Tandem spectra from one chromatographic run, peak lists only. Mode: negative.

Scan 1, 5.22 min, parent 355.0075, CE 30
strong (>30%): 114.021

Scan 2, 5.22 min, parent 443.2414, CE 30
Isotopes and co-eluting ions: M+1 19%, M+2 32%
strong (>30%): 425.238 145.097
medium (5-30%): 74.025

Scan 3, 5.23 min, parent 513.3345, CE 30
strong (>30%): 513.333
medium (5-30%): 469.230

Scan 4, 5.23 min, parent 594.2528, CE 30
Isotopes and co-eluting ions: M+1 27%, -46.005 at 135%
strong (>30%): 576.248

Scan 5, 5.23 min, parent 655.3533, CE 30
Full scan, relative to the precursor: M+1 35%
strong (>30%): 655.427
medium (5-30%): 655.345

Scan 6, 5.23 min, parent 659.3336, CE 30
strong (>30%): 659.338 659.277

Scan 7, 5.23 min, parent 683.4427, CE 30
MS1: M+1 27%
strong (>30%): 683.433 683.358 683.306
medium (5-30%): 683.455

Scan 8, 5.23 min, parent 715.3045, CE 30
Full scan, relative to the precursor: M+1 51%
strong (>30%): 715.308
medium (5-30%): 697.331 651.305 651.322
weak (<5%): 683.445

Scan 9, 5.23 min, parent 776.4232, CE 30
strong (>30%): 776.433 776.479
medium (5-30%): 776.254 776.336 776.541

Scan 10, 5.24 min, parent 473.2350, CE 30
strong (>30%): 411.224 399.210 443.221 329.171
medium (5-30%): 429.207 61.988 59.014

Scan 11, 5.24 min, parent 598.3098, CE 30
strong (>30%): 231.098

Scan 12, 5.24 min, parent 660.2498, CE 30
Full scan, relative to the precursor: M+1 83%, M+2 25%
strong (>30%): 231.098 630.337
medium (5-30%): 231.114

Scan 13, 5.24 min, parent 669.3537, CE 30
strong (>30%): 625.335

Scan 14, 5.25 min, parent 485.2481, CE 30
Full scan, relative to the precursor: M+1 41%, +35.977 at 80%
strong (>30%): 59.017 231.089 231.103

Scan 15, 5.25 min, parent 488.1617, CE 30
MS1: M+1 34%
strong (>30%): 134.048
medium (5-30%): 426.846 428.146

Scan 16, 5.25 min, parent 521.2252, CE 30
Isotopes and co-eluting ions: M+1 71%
strong (>30%): 485.249
medium (5-30%): 477.198

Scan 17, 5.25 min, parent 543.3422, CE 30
strong (>30%): 543.338 499.331 499.307
medium (5-30%): 499.250 525.266 513.270 442.302

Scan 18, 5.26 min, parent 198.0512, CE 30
strong (>30%): 41.999

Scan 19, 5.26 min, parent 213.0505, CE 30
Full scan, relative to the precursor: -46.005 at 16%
strong (>30%): 61.992

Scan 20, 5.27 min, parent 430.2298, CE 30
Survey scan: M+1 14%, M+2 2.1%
strong (>30%): 386.201 223.109
medium (5-30%): 61.989 342.217 395.204 88.044 159.086 126.061 117.065 412.212 98.021

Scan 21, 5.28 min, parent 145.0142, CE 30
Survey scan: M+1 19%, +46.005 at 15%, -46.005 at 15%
strong (>30%): 56.996
medium (5-30%): 60.994

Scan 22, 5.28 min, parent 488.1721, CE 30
strong (>30%): 134.047
medium (5-30%): 145.058

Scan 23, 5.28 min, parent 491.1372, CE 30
strong (>30%): 61.988

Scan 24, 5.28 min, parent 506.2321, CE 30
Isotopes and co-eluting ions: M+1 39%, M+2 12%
strong (>30%): 506.235 354.198 488.204 462.216
medium (5-30%): 243.152 153.071

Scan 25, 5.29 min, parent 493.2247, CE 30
strong (>30%): 430.229
medium (5-30%): 386.221 386.198 223.109 59.014

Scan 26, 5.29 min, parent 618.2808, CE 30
strong (>30%): 265.145
medium (5-30%): 574.297
weak (<5%): 61.990

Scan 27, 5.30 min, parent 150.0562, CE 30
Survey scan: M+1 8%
strong (>30%): 121.030

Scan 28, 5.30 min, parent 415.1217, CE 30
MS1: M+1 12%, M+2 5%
strong (>30%): 61.988
medium (5-30%): 161.028

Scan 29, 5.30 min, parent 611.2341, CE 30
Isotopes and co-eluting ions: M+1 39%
strong (>30%): 244.083
weak (<5%): 593.339

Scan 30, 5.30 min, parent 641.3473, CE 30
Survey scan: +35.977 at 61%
strong (>30%): 597.320
medium (5-30%): 623.343

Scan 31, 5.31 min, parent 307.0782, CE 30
strong (>30%): 61.988 150.054 167.060
medium (5-30%): 244.081 185.065 200.088 182.085 158.078 142.087 110.059
weak (<5%): 59.016

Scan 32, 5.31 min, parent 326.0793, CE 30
strong (>30%): 142.085 207.040 167.051 150.057
medium (5-30%): 248.042 59.016

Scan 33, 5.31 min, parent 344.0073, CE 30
strong (>30%): 100.934 282.028
medium (5-30%): 218.976 116.928 59.017 73.001 248.982 230.964 165.054

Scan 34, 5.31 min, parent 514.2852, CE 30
strong (>30%): 399.230

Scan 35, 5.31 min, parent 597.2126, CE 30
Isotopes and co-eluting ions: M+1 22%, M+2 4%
strong (>30%): 244.083

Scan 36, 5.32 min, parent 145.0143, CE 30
strong (>30%): 56.998

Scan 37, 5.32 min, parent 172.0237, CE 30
strong (>30%): 57.036

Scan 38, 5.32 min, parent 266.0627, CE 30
strong (>30%): 266.166

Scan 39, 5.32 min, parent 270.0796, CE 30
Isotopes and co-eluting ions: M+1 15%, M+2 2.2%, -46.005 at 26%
strong (>30%): 183.121 149.047

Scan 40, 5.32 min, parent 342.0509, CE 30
strong (>30%): 150.054 167.063

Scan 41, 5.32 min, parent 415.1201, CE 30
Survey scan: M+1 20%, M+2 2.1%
strong (>30%): 61.989
weak (<5%): 380.182 281.126

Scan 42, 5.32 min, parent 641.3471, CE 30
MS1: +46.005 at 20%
strong (>30%): 597.341 641.346
medium (5-30%): 597.329 579.325 150.060

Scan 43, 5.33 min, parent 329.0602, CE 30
strong (>30%): 150.053 226.066 248.977 61.988
medium (5-30%): 248.992 204.923 110.026 99.017

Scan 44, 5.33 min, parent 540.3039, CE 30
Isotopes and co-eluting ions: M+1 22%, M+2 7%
strong (>30%): 540.304
medium (5-30%): 128.040 466.327

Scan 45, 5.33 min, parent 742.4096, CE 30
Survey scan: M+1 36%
strong (>30%): 742.412
medium (5-30%): 698.389

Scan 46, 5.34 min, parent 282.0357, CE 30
strong (>30%): 238.004 136.990 154.023
medium (5-30%): 80.968 150.051 108.041

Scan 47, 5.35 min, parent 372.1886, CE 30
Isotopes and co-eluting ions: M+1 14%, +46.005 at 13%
strong (>30%): 239.154 158.095 211.114 128.035 87.060 241.120 88.041
medium (5-30%): 197.129

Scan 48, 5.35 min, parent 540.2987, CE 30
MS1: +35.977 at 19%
strong (>30%): 411.267 128.034 466.332
medium (5-30%): 442.761 146.055 355.190

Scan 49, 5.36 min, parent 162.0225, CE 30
strong (>30%): 61.989

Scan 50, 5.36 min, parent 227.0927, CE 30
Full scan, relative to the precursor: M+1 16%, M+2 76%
strong (>30%): 99.010

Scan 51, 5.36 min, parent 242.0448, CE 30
strong (>30%): 127.053 78.962 99.991
medium (5-30%): 88.038

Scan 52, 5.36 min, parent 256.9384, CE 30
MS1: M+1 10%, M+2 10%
strong (>30%): 59.014 114.974
medium (5-30%): 158.954 100.973 158.965 141.006
weak (<5%): 115.022

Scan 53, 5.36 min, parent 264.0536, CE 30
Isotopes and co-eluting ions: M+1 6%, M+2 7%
strong (>30%): 59.016

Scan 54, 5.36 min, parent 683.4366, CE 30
strong (>30%): 683.446
medium (5-30%): 683.419

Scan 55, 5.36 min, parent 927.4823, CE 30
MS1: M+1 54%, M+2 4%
strong (>30%): 868.703

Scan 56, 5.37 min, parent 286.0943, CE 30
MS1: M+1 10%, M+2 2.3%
strong (>30%): 194.082
medium (5-30%): 286.095 166.089 138.056 134.066 164.072 132.047

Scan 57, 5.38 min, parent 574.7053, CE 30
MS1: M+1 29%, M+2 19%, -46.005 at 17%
strong (>30%): 476.736 378.876 474.743 316.945 512.685 474.699 376.755
medium (5-30%): 374.779 512.667 512.698 475.035 378.787 376.770 376.804 374.759

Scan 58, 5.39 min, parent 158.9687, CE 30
strong (>30%): 59.014
medium (5-30%): 60.994

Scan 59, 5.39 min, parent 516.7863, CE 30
strong (>30%): 320.836
medium (5-30%): 258.936 318.858 312.901 451.215 276.869 236.864 460.747 392.768
weak (<5%): 460.732

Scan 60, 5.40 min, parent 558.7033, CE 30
strong (>30%): 390.815 336.839 416.760 236.862 334.842 292.824 514.321 458.733
medium (5-30%): 540.289 358.792 320.817 514.708 460.730 460.749 334.825 292.841 238.860

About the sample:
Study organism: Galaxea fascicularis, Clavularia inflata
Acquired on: ABI Sciex 6600 TripleTOF
Material: whole coral holobiont
Time: 72 h
Treatment: control (27 °C)
Method: HILIC, negative mode
This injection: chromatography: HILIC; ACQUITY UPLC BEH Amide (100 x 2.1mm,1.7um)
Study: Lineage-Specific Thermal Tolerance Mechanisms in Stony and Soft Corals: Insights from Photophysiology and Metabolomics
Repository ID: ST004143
